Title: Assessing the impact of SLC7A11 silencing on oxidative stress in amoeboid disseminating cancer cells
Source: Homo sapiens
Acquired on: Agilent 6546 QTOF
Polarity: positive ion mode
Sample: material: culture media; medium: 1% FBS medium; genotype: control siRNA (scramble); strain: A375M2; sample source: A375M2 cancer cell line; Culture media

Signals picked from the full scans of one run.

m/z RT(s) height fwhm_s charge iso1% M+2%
250.174 920 1.3e4 11 - - -
733.272 920 1.1e4 6 - - -
773.265 921 3.8e4 7 1 44 -
441.204 923 1.1e4 6 - - -
261.221 925 1.9e4 6 - - -
471.214 925 8.3e3 25 1 36 -
458.341 926 9.3e3 5 - - -
332.326 926 7.0e3 10 - - -
301.071 927 1.7e4 7 - - -
320.200 929 1.0e4 7 - - -
435.149 930 2.7e4 11 1 28 -
684.155 930 1.9e4 10 1 43 -
638.150 930 8.0e3 10 1 57 -
614.173 930 7.1e3 10 1 47 -
426.158 931 8.3e3 6 - - -
214.250 937 3.1e4 7 1 18 -
1273.451 938 4.5e4 5 1 59 29
1162.619 938 2.3e4 8 1 76 35
626.238 938 1.4e4 11 1 45 -
1178.612 938 1.3e4 6 1 64 32
1178.637 939 6.6e3 6 - - -
472.297 940 3.5e4 7 1 37 -
453.071 940 2.6e4 5 1 30 -
414.295 940 1.5e4 7 1 36 -
1078.302 940 7.2e3 6 1 68 -
432.305 941 1.6e4 6 - - -
367.132 941 8.8e3 7 - - -
494.280 941 7.5e3 6 1 46 -
230.245 943 2.0e4 6 - - -
523.173 943 1.7e4 8 1 34 -
539.147 943 6.2e3 7 - - -
547.237 943 6.0e3 5 - - -
381.184 944 2.4e4 8 1 23 -
555.374 945 6.7e3 8 - - -
228.266 947 7.5e3 6 - - -
387.317 948 9.9e3 5 - - -
387.136 948 9.6e3 6 - - -
273.088 949 4.1e4 6 1 24 -
435.230 951 6.4e3 8 - - -
391.205 952 6.4e3 7 - - -
611.239 953 2.1e4 7 1 37 -
773.266 954 2.6e4 6 1 42 13
409.174 954 7.4e3 6 - - -
467.153 956 2.6e4 6 1 28 -
272.255 958 1.0e4 6 - - -
294.237 958 9.0e3 6 - - -
102.090 958 7.7e3 8 - - -
158.152 959 3.7e4 7 1 10 -
389.179 960 6.3e3 7 - - -
1162.619 961 1.0e4 16 1 83 36
402.317 961 8.6e3 5 - - -
555.384 961 7.5e3 28 - - -
306.173 961 7.4e3 18 - - -
363.293 961 7.0e3 6 - - -
563.370 962 1.4e4 15 1 36 -
296.179 962 6.2e3 6 - - -
273.106 963 2.3e4 7 1 24 -
341.385 963 1.4e4 22 - - -
299.015 963 6.0e3 6 - - -
664.194 964 3.3e4 14 1 41 16
472.298 964 8.1e3 6 - - -
649.625 964 7.8e3 153 - - -
247.128 965 3.0e4 8 1 15 -
326.374 966 1.5e4 12 1 36 -
277.249 969 2.3e4 22 - - -
353.200 971 8.7e3 6 - - -
538.246 973 8.7e3 7 1 40 -
352.335 974 6.8e3 49 - - -
271.185 975 1.3e4 7 1 25 -
455.220 976 1.5e4 10 1 30 -
486.162 976 7.8e3 6 - - -
555.391 976 7.1e3 12 - - -
789.240 977 2.1e4 14 1 46 20
1287.667 977 6.6e3 6 1 70 51
353.226 980 1.2e4 9 1 32 -
340.354 981 8.4e3 5 1 37 -
337.122 982 2.5e4 6 - - -
265.102 982 1.9e4 7 1 19 -
329.313 982 7.2e3 6 - - -
339.151 983 2.3e4 6 1 18 -
309.127 984 3.4e4 6 1 23 -
277.177 984 1.9e4 6 1 19 -
262.141 984 8.4e3 7 - - -
333.134 984 6.4e3 7 - - -
342.369 985 8.0e3 7 - - -
253.261 987 4.1e4 7 1 21 -
664.192 987 8.0e3 5 1 42 -
648.220 988 2.8e4 7 1 33 7
409.142 990 6.2e3 12 - - -
555.375 991 9.5e3 28 - - -
555.393 992 6.9e3 11 - - -
309.127 994 2.5e4 7 - - -
649.224 995 6.5e3 10 1 51 -
435.210 995 6.3e3 7 - - -
419.236 996 1.1e4 7 1 29 -
342.370 997 1.3e4 5 - - -
555.384 997 9.3e3 9 1 24 -
489.299 997 6.6e3 15 1 40 -
340.354 998 1.3e4 7 - - -
524.366 998 7.4e3 46 - - -
664.195 999 7.4e3 9 - - -
769.296 1000 2.4e4 9 1 40 17
447.121 1001 7.2e3 6 - - -
287.095 1002 7.5e3 9 - - -
372.116 1002 6.9e3 7 - - -
220.932 1002 6.4e3 143 - - -
898.314 1002 6.4e3 6 1 41 -
299.180 1003 9.4e3 6 - - -
554.592 1003 7.5e3 213 - - -
519.252 1005 7.2e3 5 - - -
546.347 1007 7.7e3 33 - - -
619.194 1008 7.7e3 8 1 37 -
311.182 1010 3.1e4 7 1 23 -
255.120 1010 2.7e4 7 1 19 -
417.140 1010 2.7e4 6 1 31 -
237.110 1010 2.2e4 7 1 20 -
419.156 1010 2.0e4 5 1 29 -
349.128 1010 9.5e3 10 1 24 -
349.138 1010 6.6e3 7 - - -
355.146 1011 3.8e4 7 1 20 -
209.115 1011 1.8e4 6 1 15 -
349.132 1011 9.5e3 7 1 24 -
293.067 1011 8.3e3 7 - - -
419.168 1012 9.7e3 11 1 37 -
104.106 1012 9.5e3 69 - - -
403.195 1013 1.5e4 9 1 29 -
555.375 1013 1.2e4 18 - - -
290.281 1013 6.1e3 6 - - -
515.277 1014 1.3e4 21 1 33 -
342.370 1014 1.3e4 6 1 38 -
297.287 1015 7.2e3 5 - - -
369.185 1016 2.4e4 6 1 21 -
374.323 1018 1.7e4 6 1 24 -
340.353 1018 1.7e4 8 - - -
341.355 1018 6.4e3 5 - - -
519.171 1019 5.9e3 6 - - -
569.378 1020 6.4e3 20 - - -
451.160 1021 3.3e4 6 1 27 8
365.311 1021 2.4e4 6 1 28 -
277.175 1021 9.2e3 9 - - -
343.329 1021 8.9e3 5 - - -
537.204 1021 7.9e3 6 1 33 -
456.195 1021 6.6e3 11 - - -
879.710 1021 6.5e3 6 1 62 -
449.145 1022 1.4e4 5 1 25 -
393.305 1022 1.1e4 7 1 29 -
371.323 1022 1.1e4 7 1 31 -
789.242 1022 1.0e4 8 1 48 24
555.389 1022 9.5e3 13 1 33 -
268.261 1022 8.0e3 8 - - -
242.282 1026 3.2e4 8 1 17 -
513.261 1027 6.3e3 12 - - -
258.277 1028 1.7e4 7 1 19 -
373.159 1029 1.2e4 7 1 36 -
118.085 1029 7.7e3 96 - - -
319.055 1030 1.3e4 11 1 20 20
412.317 1032 4.1e4 6 1 32 -
507.194 1033 9.5e3 8 1 42 -
256.298 1034 8.2e3 7 - - -
474.255 1035 4.1e4 7 1 33 7
951.591 1035 2.2e4 7 1 63 28
342.370 1035 1.9e4 6 1 28 -
256.261 1035 7.7e3 29 - - -
967.574 1035 6.4e3 7 1 71 -
415.208 1035 6.4e3 6 - - -
827.462 1036 6.5e3 7 1 56 -
391.326 1039 1.4e4 7 - - -
617.243 1040 2.2e4 10 1 47 -
340.354 1041 2.3e4 5 1 25 -
429.184 1041 6.2e3 25 - - -
329.133 1042 9.9e3 7 1 30 -
395.164 1045 2.2e4 14 1 21 -
393.148 1045 9.9e3 6 1 17 -
339.151 1046 8.2e3 7 - - -
329.227 1046 6.3e3 10 - - -
339.117 1047 2.4e4 6 1 19 11
241.141 1047 1.0e4 6 - - -
135.079 1047 9.5e3 7 - - -
107.084 1047 8.5e3 6 - - -
181.120 1047 7.7e3 6 - - -
163.074 1047 6.6e3 6 - - -
453.168 1048 1.9e4 7 1 32 -
417.140 1051 1.5e4 5 1 20 -
321.128 1052 2.8e4 6 1 16 -
409.180 1052 1.8e4 10 1 26 -
493.242 1053 7.2e3 6 2 52 -
963.495 1053 7.1e3 7 1 56 -
351.174 1053 6.8e3 7 - - -
194.115 1054 6.6e3 6 - - -
367.149 1054 6.2e3 93 - - -
305.281 1055 1.2e4 48 1 29 -
335.216 1055 8.6e3 14 - - -
343.149 1055 8.3e3 6 - - -
919.471 1056 2.6e4 6 1 52 19
471.228 1056 8.9e3 7 2 63 -
569.378 1056 5.9e3 12 1 47 -
307.074 1057 6.8e3 7 - - -
235.131 1058 1.1e4 8 1 23 -
273.086 1058 8.4e3 7 - - -
449.145 1058 6.3e3 6 - - -
399.145 1059 3.9e4 6 1 33 6
411.195 1059 2.9e4 18 1 30 -
771.514 1059 2.2e4 9 1 57 18
913.546 1059 1.3e4 5 1 64 -
647.386 1059 7.7e3 9 1 46 -
318.313 1060 9.5e3 5 - - -
914.545 1061 7.4e3 7 - - -
427.169 1061 6.1e3 20 - - -
307.222 1063 7.0e3 9 1 26 -
555.386 1064 1.3e4 29 - - -
451.189 1064 1.0e4 8 - - -
249.107 1064 9.1e3 5 - - -
423.195 1065 1.1e4 6 - - -
539.205 1066 2.6e4 7 1 33 9
310.232 1066 1.2e4 8 - - -
315.154 1067 1.6e4 6 1 19 -
310.234 1067 1.2e4 11 - - -
342.370 1067 6.8e3 9 - - -
555.180 1067 6.1e3 9 1 39 -
407.164 1069 1.4e4 6 1 26 -
682.349 1069 8.4e3 5 - - -
417.279 1069 6.1e3 6 - - -
507.216 1070 6.7e3 17 - - -
261.141 1071 6.0e3 7 - - -
569.379 1073 6.2e3 11 - - -
574.456 1073 6.0e3 35 - - -
337.232 1076 1.1e4 16 1 25 -
963.497 1079 2.0e4 6 1 54 21
493.243 1079 1.1e4 7 2 72 -
103.954 1080 1.1e4 156 - - -
430.240 1080 8.3e3 65 1 35 -
425.284 1081 8.9e3 15 1 28 -
930.669 1081 6.2e3 32 - - -
381.258 1082 1.6e4 9 1 27 -
525.227 1083 2.3e4 15 1 35 -
539.242 1083 1.3e4 8 1 53 -
471.230 1083 9.4e3 7 2 59 -
935.446 1083 6.5e3 6 1 86 -
520.247 1084 1.2e4 6 1 30 -
268.298 1084 7.1e3 6 - - -
451.169 1086 1.1e4 7 1 31 -
944.657 1086 6.6e3 57 1 41 -
804.540 1087 1.5e4 63 - - -
580.336 1087 8.1e3 6 1 31 -
495.216 1088 2.6e4 7 1 26 11
303.154 1088 9.6e3 12 1 27 -
349.179 1089 6.7e3 176 - - -
556.373 1090 6.7e3 14 - - -
601.249 1091 2.2e4 7 1 39 10
283.261 1091 1.4e4 7 1 30 -
334.348 1091 8.0e3 7 - - -
853.511 1093 1.9e4 6 1 52 20
337.102 1093 1.8e4 7 1 24 -
149.058 1093 6.7e3 7 - - -
167.069 1094 2.8e4 7 1 11 -
147.079 1094 1.0e4 7 - - -
391.281 1094 9.7e3 68 - - -
384.093 1094 8.1e3 6 - - -
523.210 1094 7.6e3 8 1 27 -
121.027 1094 7.5e3 8 - - -
339.175 1095 1.3e4 18 - - -
337.159 1095 7.1e3 16 - - -
323.157 1096 2.5e4 6 1 24 -
839.281 1096 1.3e4 7 1 48 26
599.234 1097 1.0e4 6 1 36 -
803.537 1098 2.7e4 61 - - -
555.380 1098 1.6e4 8 - - -
429.237 1099 2.8e4 74 - - -
282.277 1099 1.2e4 32 - - -
407.165 1099 1.2e4 7 1 21 -
221.115 1100 6.7e3 7 - - -
277.177 1100 6.1e3 8 - - -
312.360 1101 3.5e4 6 1 26 -
943.653 1101 9.9e3 75 - - -
389.169 1103 7.6e3 6 - - -
365.190 1103 7.2e3 7 - - -
805.544 1103 6.2e3 40 1 43 -
428.370 1104 2.7e4 6 1 28 6
423.195 1104 2.0e4 11 1 28 -
372.362 1104 1.4e4 56 - - -
415.269 1105 1.4e4 69 - - -
372.345 1106 1.9e4 6 1 25 -
653.357 1106 7.7e3 7 1 47 -
929.669 1107 2.3e4 73 1 32 -
149.022 1107 1.9e4 77 - - -
186.220 1112 2.2e4 5 - - -
609.331 1112 2.2e4 6 1 34 13
555.386 1114 1.9e4 14 - - -
298.344 1115 3.8e4 6 1 22 -
353.133 1115 1.1e4 6 1 30 27
226.949 1115 8.5e3 128 - - -
756.545 1115 7.2e3 48 - - -
555.367 1117 2.9e4 75 - - -
209.152 1119 1.1e4 7 - - -
416.371 1121 1.0e4 6 1 32 -
549.234 1123 3.6e4 6 1 40 9
1083.787 1123 7.0e3 13 - - -
333.313 1123 6.6e3 45 - - -
1084.771 1127 6.4e3 34 - - -
324.360 1129 4.2e4 14 1 28 -
301.139 1129 9.6e3 9 1 25 -
323.120 1130 1.8e4 6 1 22 -
365.112 1130 1.5e4 7 1 30 -
1083.793 1130 6.7e3 11 - - -
413.190 1132 2.1e4 6 1 27 -
556.367 1133 9.6e3 109 - - -
547.247 1133 8.0e3 6 - - -
885.516 1134 3.4e4 7 1 63 22
147.079 1134 2.2e4 5 - - -
369.381 1135 1.6e4 13 1 37 -
901.510 1135 6.7e3 8 1 54 -
347.180 1136 1.1e4 8 - - -
498.304 1137 7.9e3 6 1 33 -
1070.785 1138 8.0e3 32 - - -
475.321 1139 1.6e4 10 1 26 -
457.151 1139 6.3e3 6 - - -
1052.858 1140 8.3e3 10 - - -
431.295 1141 3.9e4 7 1 30 7
311.292 1141 1.8e4 6 1 23 -
426.339 1141 7.3e3 7 - - -
556.453 1142 1.1e4 6 1 48 -
313.233 1143 6.6e3 8 - - -
241.175 1144 9.0e3 6 - - -
501.371 1144 6.2e3 6 - - -
343.243 1145 4.0e4 7 1 26 -
354.407 1145 6.5e3 5 - - -
255.191 1145 6.4e3 7 - - -
299.217 1146 2.3e4 7 1 21 -
439.227 1147 1.0e4 13 1 24 -
116.088 1147 7.8e3 103 - - -
351.175 1148 1.3e4 15 - - -
1083.793 1148 7.9e3 10 - - -
312.360 1149 3.6e4 6 1 26 -
400.376 1149 3.5e4 6 1 28 -
1051.855 1151 1.1e4 11 - - -
289.152 1152 3.1e4 7 1 16 -
1084.794 1153 6.7e3 8 1 66 34
556.396 1153 6.4e3 11 - - -
319.222 1154 1.8e4 10 1 23 -
641.310 1154 1.7e4 15 1 39 12
497.218 1154 6.4e3 6 - - -
451.227 1155 1.4e4 6 1 32 -
345.165 1156 1.5e4 6 1 27 -
431.312 1156 1.4e4 7 1 33 -
560.466 1156 6.5e3 34 - - -
444.401 1157 6.9e3 5 - - -
241.120 1158 1.6e4 7 1 20 -
273.146 1158 1.1e4 8 - - -
351.133 1159 2.2e4 5 1 29 -
213.126 1159 1.5e4 7 - - -
243.134 1159 1.5e4 7 - - -
865.535 1159 1.2e4 6 1 57 33
1052.858 1159 7.9e3 7 1 51 -
305.172 1160 6.5e3 14 - - -
199.110 1163 1.1e4 7 - - -
143.084 1163 9.6e3 9 - - -
388.386 1164 4.4e4 7 1 27 -
227.105 1164 9.1e3 6 - - -
564.334 1164 6.8e3 12 1 35 -
293.206 1164 6.3e3 14 - - -
415.206 1165 8.2e3 12 - - -
235.167 1167 4.5e4 7 1 16 -
584.483 1167 1.1e4 5 1 42 -
189.126 1169 1.2e4 6 - - -
249.183 1170 1.4e4 7 1 17 -
493.237 1170 1.3e4 7 1 41 -
567.274 1171 2.4e4 7 1 39 -
352.243 1171 2.0e4 6 1 22 -
1147.741 1171 7.1e3 10 - - -
465.243 1173 1.9e4 7 1 39 -
235.131 1174 1.7e4 9 1 24 -
175.110 1175 7.5e3 5 - - -
577.201 1175 6.4e3 4 - - -
161.095 1176 3.3e4 7 1 13 -
340.391 1176 3.3e4 6 1 32 -
203.105 1176 2.2e4 7 1 16 -
315.133 1176 2.0e4 7 1 20 -
277.177 1176 1.9e4 8 1 20 -
575.330 1176 1.2e4 6 1 41 -
813.561 1176 1.1e4 11 1 63 22
179.105 1176 9.4e3 9 - - -
294.204 1177 2.4e4 8 1 24 -
435.196 1177 9.3e3 7 - - -
396.453 1177 6.0e3 3 - - -
607.239 1178 1.6e4 6 1 38 -
460.412 1180 7.6e3 5 - - -
365.133 1184 1.8e4 12 - - -
757.467 1184 7.7e3 5 - - -
479.258 1186 1.4e4 7 1 28 -
437.191 1186 1.3e4 5 1 23 -
399.235 1186 1.1e4 6 1 32 -
416.262 1186 9.8e3 5 1 30 -
458.283 1186 8.0e3 5 - - -
530.420 1186 6.6e3 4 - - -
497.211 1187 1.3e4 6 1 45 -
713.439 1187 1.0e4 6 1 51 -
512.282 1187 8.0e3 6 1 40 -
484.251 1188 3.4e4 6 1 30 -
505.180 1188 2.3e4 6 1 34 -
395.204 1188 2.0e4 6 1 29 -
